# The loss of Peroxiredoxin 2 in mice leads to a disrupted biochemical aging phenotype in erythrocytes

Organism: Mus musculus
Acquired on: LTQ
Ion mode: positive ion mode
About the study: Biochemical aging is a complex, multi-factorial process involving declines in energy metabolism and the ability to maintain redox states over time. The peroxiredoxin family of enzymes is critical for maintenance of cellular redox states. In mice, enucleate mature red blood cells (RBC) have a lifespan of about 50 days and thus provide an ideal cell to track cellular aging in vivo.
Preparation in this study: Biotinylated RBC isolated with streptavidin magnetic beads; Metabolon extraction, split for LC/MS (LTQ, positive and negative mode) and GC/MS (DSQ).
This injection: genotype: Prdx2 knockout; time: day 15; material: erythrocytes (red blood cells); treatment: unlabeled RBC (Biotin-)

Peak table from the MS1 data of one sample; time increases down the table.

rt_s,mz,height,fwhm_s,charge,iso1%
40,391.8,1.3e4,4,-,-
41,268.1,7.1e4,2,1,25
41,373.3,7.0e4,2,-,-
41,206.1,6.0e4,4,-,-
41,273.0,3.0e4,5,-,-
41,306.9,2.7e4,2,-,-
41,251.1,2.6e4,6,-,-
41,183.2,2.5e4,12,-,-
41,267.2,1.6e4,5,-,-
41,470.8,1.6e4,4,-,-
41,391.0,1.5e4,5,-,-
41,187.2,8.1e4,4,-,-
41,219.2,6.2e4,3,-,-
41,193.2,5.8e4,2,-,-
41,337.1,1.4e4,2,-,-
42,248.1,5.3e4,2,1,18
42,355.2,3.7e4,2,-,-
42,247.2,1.4e4,3,-,-
42,261.1,1.0e4,4,-,-
42,372.6,1.8e4,2,-,-
42,121.2,5.6e4,2,-,-
42,130.3,2.2e4,9,-,-
42,299.0,1.1e4,19,-,-
43,159.1,5.6e4,3,-,-
43,113.1,1.7e4,7,-,-
43,300.1,1.2e4,3,-,-
44,453.7,1.1e4,3,-,-
44,138.1,6.2e4,2,-,-
44,394.4,4.3e4,8,-,-
44,323.1,3.2e4,2,-,-
45,310.0,7.5e4,4,1,18
45,454.9,3.1e4,3,-,-
45,379.3,1.3e4,4,-,-
46,302.8,1.6e4,3,-,-
46,290.5,1.0e4,2,-,-
46,272.1,2.2e4,5,-,-
46,370.3,1.8e4,4,-,-
46,255.1,1.6e4,5,-,-
46,244.1,1.5e4,2,-,-
47,427.1,1.0e4,3,-,-
